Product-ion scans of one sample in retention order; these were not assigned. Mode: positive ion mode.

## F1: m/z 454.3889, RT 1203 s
m/z	rel. int.
71.074	12
81.083	10
85.035	12
95.014	11
138.123	20
166.047	29
184.117	100
268.134	12
279.145	11
376.290	42
401.347	22
418.294	34
419.440	14
436.439	72

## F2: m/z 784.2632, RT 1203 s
m/z	rel. int.
81.064	7
88.041	5
184.095	100
184.888	7
262.121	5
263.240	18
267.160	6
295.105	5
306.207	5
312.232	13
329.025	9
356.700	5
767.123	7
768.434	7

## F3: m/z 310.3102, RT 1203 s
m/z	rel. int.
56.984	49
59.002	68
59.968	22
69.075	28
80.974	17
95.093	27
97.017	43
101.076	100
108.986	21
111.151	21
123.037	26
149.087	19
250.063	20
265.168	22

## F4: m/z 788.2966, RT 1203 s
m/z	rel. int.
69.016	17
95.011	16
100.080	11
113.030	13
138.127	12
183.961	36
294.297	34
310.234	40
311.339	92
312.296	100
490.068	83
533.912	34
534.311	18
772.321	28

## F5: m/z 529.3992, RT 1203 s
m/z	rel. int.
86.107	5
184.085	100
511.458	17

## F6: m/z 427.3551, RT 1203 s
m/z	rel. int.
57.042	10
121.104	12
139.096	28
185.105	28
203.102	100

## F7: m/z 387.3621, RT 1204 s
m/z	rel. int.
56.967	21
71.038	23
83.055	20
85.060	27
95.075	11
101.058	18
111.075	50
129.081	79
146.991	40
275.158	15
276.135	28
314.214	21
331.181	17
332.203	100

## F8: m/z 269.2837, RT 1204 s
m/z	rel. int.
54.935	38
56.975	21
69.038	22
71.025	8
80.960	7
83.023	13
85.054	5
95.081	10
97.081	12
99.028	100
109.082	8
111.074	4
213.158	5
251.203	4

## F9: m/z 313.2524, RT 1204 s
m/z	rel. int.
91.003	100
148.982	50

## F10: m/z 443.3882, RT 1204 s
m/z	rel. int.
81.097	4
95.065	4
109.137	5
127.079	4
149.051	8
166.953	6
203.050	4
221.093	14
239.044	18
331.166	33
387.213	100

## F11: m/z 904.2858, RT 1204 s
m/z	rel. int.
81.090	11
95.068	14
98.021	8
109.052	12
112.087	6
121.127	7
140.115	6
154.104	7
168.131	7
280.223	100
282.311	22
290.210	25
308.160	12
326.189	47

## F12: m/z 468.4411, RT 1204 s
m/z	rel. int.
89.062	3
95.107	3
104.062	8
133.165	6
142.138	4
154.004	4
183.996	13
202.013	5
283.189	4
311.265	13
328.408	6
357.007	4
368.389	48
468.443	100

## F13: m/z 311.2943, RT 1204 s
m/z	rel. int.
56.902	29
69.019	17
71.027	10
72.982	19
84.995	8
91.087	24
95.070	9
109.072	11
221.127	65
225.019	39
227.123	15
238.998	100
255.056	8
293.221	11

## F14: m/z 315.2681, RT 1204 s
m/z	rel. int.
54.942	99
56.032	19
56.909	49
71.011	32
81.085	58
91.108	34
121.080	46
139.101	82
148.943	38
185.109	21
203.062	86
225.074	25
226.130	100
287.227	32

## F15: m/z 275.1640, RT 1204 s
m/z	rel. int.
56.948	16
81.090	14
94.921	17
105.062	100
107.084	14
109.116	22
121.031	14
122.954	36
135.037	21
149.100	18
165.085	15
181.066	43
197.051	32
257.070	31

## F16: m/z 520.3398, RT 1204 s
m/z	rel. int.
85.101	5
86.031	5
104.065	67
159.038	6
184.076	100
383.432	4
408.224	7
463.282	7
464.286	46
502.366	14

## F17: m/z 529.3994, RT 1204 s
m/z	rel. int.
102.108	5
104.142	84
105.103	21
109.064	7
184.087	100
185.047	30
229.079	5
341.207	14
347.357	6
369.324	4
443.301	12
495.434	36
499.222	5
512.361	21

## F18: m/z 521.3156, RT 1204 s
m/z	rel. int.
85.057	7
86.024	7
105.107	15
184.087	100
185.066	33
222.867	5
299.081	12
300.096	5
301.039	18
409.277	8
464.306	10
465.212	30
485.502	11
503.300	19

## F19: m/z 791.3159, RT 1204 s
m/z	rel. int.
81.115	25
111.100	20
112.974	19
138.083	23
183.938	56
269.202	26
295.308	52
311.317	56
312.292	100
313.380	45
490.047	77
491.166	31
533.909	28
773.257	56

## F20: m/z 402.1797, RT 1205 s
m/z	rel. int.
98.996	70
100.060	24
149.054	22
221.065	23
222.005	30
225.004	50
226.018	53
234.854	24
239.143	36
240.067	44
291.216	87
296.145	61
314.068	28
347.153	100

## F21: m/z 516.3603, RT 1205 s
m/z	rel. int.
85.099	10
100.070	5
102.130	100
119.085	21
135.153	5
387.224	11
403.247	4
404.281	5
415.121	5
443.339	88
460.182	8
499.287	78

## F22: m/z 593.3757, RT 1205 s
m/z	rel. int.
134.997	6
151.021	22
175.042	5
291.092	18
301.103	5
347.241	100
403.312	38
407.297	6
459.264	11
463.296	64
482.463	12
519.341	16

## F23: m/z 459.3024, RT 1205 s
m/z	rel. int.
148.970	11
167.037	8
203.071	6
221.057	10
224.997	17
235.061	7
239.135	12
291.109	31
295.121	5
299.103	15
347.183	100
381.402	4
403.264	20

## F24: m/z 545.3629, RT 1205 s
m/z	rel. int.
104.077	20
184.047	26
185.062	7
289.102	38
321.153	100
345.151	24
377.106	24
401.234	51
433.247	40
457.271	24
471.281	7
489.244	9
513.432	24
527.619	7

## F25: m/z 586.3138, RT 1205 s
m/z	rel. int.
88.079	36
199.043	6
217.043	5
286.242	100

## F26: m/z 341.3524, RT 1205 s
m/z	rel. int.
54.931	5
56.961	10
71.025	13
71.977	100
73.015	10
81.005	5
85.040	6
91.075	10
95.067	5
99.084	38

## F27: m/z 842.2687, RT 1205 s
m/z	rel. int.
150.974	26
184.133	100
185.017	25
232.094	32
323.114	41
426.762	23
477.256	23
555.312	20
599.814	32
613.925	28
658.254	92
659.041	21
684.371	24
808.483	38

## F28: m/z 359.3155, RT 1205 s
m/z	rel. int.
57.013	10
71.104	6
73.063	5
81.081	5
82.954	5
85.059	5
95.093	5
99.024	100
100.054	41
109.059	5
226.152	4
269.099	6
270.247	15
341.198	14

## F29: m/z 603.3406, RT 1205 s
m/z	rel. int.
102.135	7
185.145	9
286.305	100
325.139	5
441.369	7
459.368	6
473.248	4
475.109	4
543.353	4
547.336	4
585.467	8
585.858	7
586.348	31

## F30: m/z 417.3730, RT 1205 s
m/z	rel. int.
56.993	8
69.023	9
71.051	6
83.037	8
85.065	4
97.084	6
111.085	7
119.088	10
120.109	6
148.988	10
151.046	100
361.120	9

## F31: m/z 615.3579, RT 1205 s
m/z	rel. int.
141.139	6
157.100	5
162.960	6
181.029	13
198.966	100
229.137	16
275.145	43
439.373	16
481.289	43

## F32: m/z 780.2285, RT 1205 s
m/z	rel. int.
184.103	100
185.124	24
287.126	13
300.910	12
303.022	15
355.151	12
356.029	32
356.722	14
357.078	21
358.026	20
359.030	31
360.949	17
362.062	13
363.132	11

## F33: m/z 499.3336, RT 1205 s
m/z	rel. int.
331.179	5
387.231	42
443.304	100

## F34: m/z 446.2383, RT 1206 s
m/z	rel. int.
73.024	25
91.055	17
98.967	100
145.039	14
149.020	12
203.123	10
203.998	20
205.056	10
334.823	10
341.973	8
358.955	15
359.407	9
360.000	66
369.293	10

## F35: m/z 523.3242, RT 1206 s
m/z	rel. int.
86.103	7
104.116	71
105.090	16
123.073	4
184.056	100
185.012	25
365.283	26
403.288	13
463.247	82
467.254	4
505.365	32

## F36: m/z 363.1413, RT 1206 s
m/z	rel. int.
57.035	43
81.001	8
95.014	7
97.073	5
102.064	6
109.068	5
123.145	18
143.031	6
148.963	100
202.013	13
250.886	28
251.207	13
284.723	7
307.164	21

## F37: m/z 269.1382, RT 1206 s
m/z	rel. int.
54.972	47
55.904	17
57.019	100
57.894	11
71.075	59
81.001	10
83.052	10
85.102	19
97.085	10
99.088	93
100.098	64
123.082	12
158.058	24
228.196	17

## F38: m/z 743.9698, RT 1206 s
m/z	rel. int.
82.959	14
97.107	31
240.253	14
266.221	13
412.724	19
427.825	27
454.834	23
490.059	100
496.827	26
511.687	44
512.086	25
534.104	21
539.008	69
620.831	61

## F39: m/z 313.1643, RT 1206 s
m/z	rel. int.
56.967	7
99.084	7
148.989	100
225.016	6

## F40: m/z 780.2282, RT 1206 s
m/z	rel. int.
72.987	6
86.072	4
184.092	100
286.945	6
299.112	5
301.076	8
355.069	10
356.017	8
357.038	18
358.956	15
360.938	10
373.046	5
597.395	6

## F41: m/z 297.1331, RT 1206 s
m/z	rel. int.
54.941	32
56.940	34
69.053	20
71.027	19
72.905	27
81.022	19
83.052	21
91.015	20
224.922	24
225.224	19
226.135	18
227.158	100
229.025	18
282.937	30

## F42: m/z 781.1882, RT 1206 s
m/z	rel. int.
90.903	7
183.983	100
184.981	14
301.047	11
356.048	19
356.846	17
357.959	16
358.960	17
360.073	8
368.347	9
373.078	6
441.509	10
638.135	8
720.998	7

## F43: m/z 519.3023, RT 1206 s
m/z	rel. int.
100.096	9
159.001	56
160.026	22
266.187	4
299.036	12
301.094	16
381.180	13
382.355	57
407.182	18
460.220	13
463.228	100

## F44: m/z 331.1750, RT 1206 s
m/z	rel. int.
57.059	12
99.030	16
199.041	6
257.126	4
275.069	100

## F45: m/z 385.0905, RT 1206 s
m/z	rel. int.
73.052	15
91.057	12
99.068	19
102.093	9
149.028	19
167.046	17
221.078	41
225.063	100
227.023	15
239.045	44
294.986	18
298.968	28
315.299	9
356.778	48

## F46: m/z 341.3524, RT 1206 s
m/z	rel. int.
56.908	13
70.999	9
72.034	100
72.971	26
85.092	8
90.953	7
97.093	4
99.126	10
100.060	5

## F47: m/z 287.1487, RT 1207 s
m/z	rel. int.
56.926	27
69.058	46
81.069	27
99.070	100
109.046	30
111.119	56
119.103	33
135.181	34
147.044	30
159.093	31
160.954	34
229.135	29
231.168	28
269.013	45

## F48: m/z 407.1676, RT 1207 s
m/z	rel. int.
56.939	42
80.922	33
83.114	29
95.095	37
109.033	25
111.112	29
127.022	27
226.020	21
245.099	33
295.203	83
347.395	20
351.179	100
361.190	30
389.340	36

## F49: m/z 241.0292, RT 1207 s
m/z	rel. int.
54.922	48
57.007	100
68.986	64
71.037	33
83.084	41
95.100	31
97.078	74
109.107	37
110.984	36
121.123	42
157.114	37
185.108	50
195.054	30
223.022	62

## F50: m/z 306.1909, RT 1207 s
m/z	rel. int.
54.959	10
71.071	8
73.011	11
88.043	15
95.036	7
98.941	100
106.906	10
109.027	6
111.102	7
113.082	12
123.121	7
124.014	6
250.199	8
260.305	7

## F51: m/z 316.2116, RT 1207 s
m/z	rel. int.
54.897	11
56.944	19
83.079	12
84.996	14
102.109	45
121.131	15
123.076	13
139.054	13
140.110	14
158.955	13
176.119	18
203.040	16
216.126	100
227.034	14

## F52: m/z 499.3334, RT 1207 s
m/z	rel. int.
331.127	5
332.079	6
387.279	21
388.244	66
443.276	15
444.281	100

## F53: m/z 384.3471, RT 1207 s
m/z	rel. int.
57.017	16
58.958	11
71.012	37
81.018	7
83.067	7
89.072	45
95.073	8
97.014	10
102.038	6
111.024	6
123.153	8
202.060	7
314.337	100
356.657	21

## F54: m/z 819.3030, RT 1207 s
m/z	rel. int.
81.060	52
95.080	88
97.116	60
137.045	61
151.168	41
161.149	38
163.086	31
183.189	51
183.920	100
235.209	59
245.188	99
263.107	84
310.298	32
637.427	59

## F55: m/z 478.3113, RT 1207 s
m/z	rel. int.
60.036	11
148.988	14
167.027	9
221.166	10
223.151	16
224.908	16
226.998	18
239.111	16
240.989	13
286.266	100
297.069	11
300.024	9
301.021	15
371.099	23

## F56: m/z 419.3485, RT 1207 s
m/z	rel. int.
56.986	41
71.048	100
85.101	63
148.985	100
166.959	6

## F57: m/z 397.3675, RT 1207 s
m/z	rel. int.
56.986	84
69.040	50
71.070	91
83.047	65
85.037	41
95.107	100
97.002	42
99.059	34
109.088	72
111.098	41
119.050	77
123.149	58
337.234	70
341.211	64

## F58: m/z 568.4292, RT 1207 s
m/z	rel. int.
368.404	100
394.428	4

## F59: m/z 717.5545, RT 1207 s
m/z	rel. int.
123.103	6
184.011	100
185.048	10
202.095	5
517.844	4

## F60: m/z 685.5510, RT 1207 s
m/z	rel. int.
133.090	13
184.119	21
225.190	5
358.853	5
360.027	5
570.613	100

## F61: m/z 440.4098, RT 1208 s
m/z	rel. int.
56.965	7
61.979	6
71.003	7
89.076	7
102.134	5
109.047	6
155.971	5
283.220	15
300.235	10
340.337	100
356.340	5
380.248	20
384.167	8
422.243	8

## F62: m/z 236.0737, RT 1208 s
m/z	rel. int.
55.890	13
56.984	29
57.903	11
77.027	10
95.029	40
104.134	19
104.999	12
133.077	6
135.008	4
140.938	48
179.073	10
180.074	30
219.083	100

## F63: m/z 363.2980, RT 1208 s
m/z	rel. int.
57.021	54
71.101	8
81.075	9
82.990	9
95.116	9
97.101	8
102.085	10
109.142	8
143.096	7
148.982	100
202.212	8
251.032	43
307.124	13
345.376	8

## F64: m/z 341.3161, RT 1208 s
m/z	rel. int.
45.972	7
54.982	4
56.972	17
71.059	15
71.941	100
72.979	19
81.049	5
83.117	5
91.088	19
95.084	7
97.096	4
99.072	25
285.225	6
325.004	7

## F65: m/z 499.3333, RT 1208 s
m/z	rel. int.
74.043	6
158.986	8
333.153	8
387.149	7
388.210	35
389.210	67
441.329	13
444.264	20
445.278	100

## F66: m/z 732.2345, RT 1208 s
m/z	rel. int.
68.909	16
81.014	26
97.055	14
109.082	26
123.156	23
137.117	14
151.989	15
184.131	100
210.097	14
254.131	64
489.904	34
559.370	13
686.300	13
714.373	15

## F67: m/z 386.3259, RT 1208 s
m/z	rel. int.
73.021	36
74.058	22
90.999	21
99.065	18
149.003	29
221.148	27
222.040	49
225.012	85
226.014	100
239.053	37
240.055	44
296.007	27
299.002	19
299.993	20

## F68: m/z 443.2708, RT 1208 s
m/z	rel. int.
69.044	7
148.968	5
185.093	5
201.087	9
203.089	14
221.064	9
239.069	12
275.063	6
331.113	37
387.301	100

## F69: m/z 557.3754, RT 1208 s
m/z	rel. int.
217.070	6
247.019	6
389.234	15
445.226	100
482.442	16
483.443	7
501.356	66
539.437	5

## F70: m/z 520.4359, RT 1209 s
m/z	rel. int.
85.116	5
95.082	5
103.125	12
104.002	62
105.124	21
109.053	6
183.982	100
185.036	29
465.222	26
485.266	6
503.285	29

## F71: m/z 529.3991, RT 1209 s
m/z	rel. int.
71.015	6
74.082	8
85.101	11
86.080	5
88.954	4
104.090	71
132.994	8
184.077	100
345.314	4
472.311	4
510.343	21

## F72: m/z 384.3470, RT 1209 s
m/z	rel. int.
56.997	5
72.978	16
99.001	23
102.135	5
149.044	21
159.914	7
167.026	16
221.020	37
225.025	100
227.022	16
239.036	44
295.097	13
298.998	24
367.401	6

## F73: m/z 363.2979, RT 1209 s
m/z	rel. int.
56.978	48
58.017	13
71.019	14
83.011	17
88.079	32
95.075	19
121.146	14
135.153	28
149.097	100
150.018	52
150.992	12
252.019	23
254.303	24
346.139	17

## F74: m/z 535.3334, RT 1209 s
m/z	rel. int.
133.047	8
239.035	4
367.152	12
423.214	100
479.232	48
499.413	4
517.278	7

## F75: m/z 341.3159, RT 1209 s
m/z	rel. int.
45.975	12
57.043	56
58.090	16
71.026	49
72.017	100
73.025	73
80.985	18
85.090	41
91.012	46
92.006	14
95.078	16
99.064	74
99.949	30
324.265	13

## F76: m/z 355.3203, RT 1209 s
m/z	rel. int.
57.014	24
66.925	27
71.012	10
72.961	66
90.976	59
95.039	13
109.095	9
113.009	23
165.030	7
249.093	8
267.178	10
269.006	15
285.010	100
299.148	8

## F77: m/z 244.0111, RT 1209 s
m/z	rel. int.
54.995	77
56.982	5
73.017	20
83.015	100
84.973	6
112.064	7
132.057	5
141.163	4
159.936	24
163.019	5
188.088	5
215.980	12
226.024	7

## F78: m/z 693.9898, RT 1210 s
m/z	rel. int.
398.870	17
400.046	16
425.747	16
426.857	23
467.944	23
468.803	19
481.732	16
482.767	41
510.005	67
510.840	37
524.843	44
552.056	100
583.993	36
633.987	55

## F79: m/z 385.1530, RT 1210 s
m/z	rel. int.
57.015	5
223.062	5
225.073	6
226.985	11
275.093	47
331.122	100

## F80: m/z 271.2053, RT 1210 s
m/z	rel. int.
54.925	60
56.998	77
68.951	39
87.997	59
95.030	58
123.058	57
129.943	39
142.047	100
146.986	78
158.911	36
173.087	40
211.174	35
229.052	99
253.194	47

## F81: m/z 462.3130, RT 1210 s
m/z	rel. int.
73.049	15
91.082	12
149.063	12
166.953	9
216.085	5
277.068	52
305.150	7
315.112	5
333.204	27
341.036	17
359.005	100
389.176	10
429.104	32
445.175	6

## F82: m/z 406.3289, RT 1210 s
m/z	rel. int.
57.061	17
71.054	15
95.004	11
109.095	17
135.096	15
148.998	34
149.898	20
223.031	23
225.022	14
227.025	12
297.182	15
360.380	100
361.116	18
388.348	16

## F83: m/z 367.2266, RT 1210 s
m/z	rel. int.
56.913	50
58.925	5
71.050	5
197.043	42
227.142	5
236.794	4
237.147	27
255.076	17
283.012	4
293.192	43
311.183	28
321.205	6
339.235	10
349.261	100

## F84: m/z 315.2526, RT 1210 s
m/z	rel. int.
54.932	32
56.964	44
71.040	30
81.066	34
91.027	49
92.071	20
97.083	26
121.068	56
139.079	100
148.984	39
185.090	32
203.053	86
225.145	20
226.059	29

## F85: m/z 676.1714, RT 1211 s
m/z	rel. int.
66.974	12
81.059	84
95.098	83
137.156	22
172.144	7
180.198	46
198.106	100
216.184	19
355.739	6
383.814	13
425.899	10
467.919	11
509.898	10
552.025	19

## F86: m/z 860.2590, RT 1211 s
m/z	rel. int.
81.041	11
94.971	5
113.135	12
123.100	4
183.965	10
272.009	4
282.239	100
441.266	66
442.276	70
442.994	4
659.464	5

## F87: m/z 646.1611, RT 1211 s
m/z	rel. int.
69.017	29
74.009	8
83.056	20
142.075	13
168.138	8
186.101	8
490.110	100
534.075	33
602.178	7

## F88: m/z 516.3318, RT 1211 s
m/z	rel. int.
85.058	9
100.140	5
102.136	100
119.066	24
135.066	5
174.147	7
387.290	10
404.229	8
414.223	5
415.260	5
443.227	58
460.237	14
499.377	35

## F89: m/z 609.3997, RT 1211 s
m/z	rel. int.
141.040	4
151.114	6
167.060	52
433.415	100

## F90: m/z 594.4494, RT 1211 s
m/z	rel. int.
104.113	68
184.063	100
576.477	16

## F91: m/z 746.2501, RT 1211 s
m/z	rel. int.
184.042	21
239.232	100
282.158	16
498.881	4
513.776	4
540.796	6
622.990	8

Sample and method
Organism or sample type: Homo sapiens
Mass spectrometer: Orbitrap Eclipse
Sample: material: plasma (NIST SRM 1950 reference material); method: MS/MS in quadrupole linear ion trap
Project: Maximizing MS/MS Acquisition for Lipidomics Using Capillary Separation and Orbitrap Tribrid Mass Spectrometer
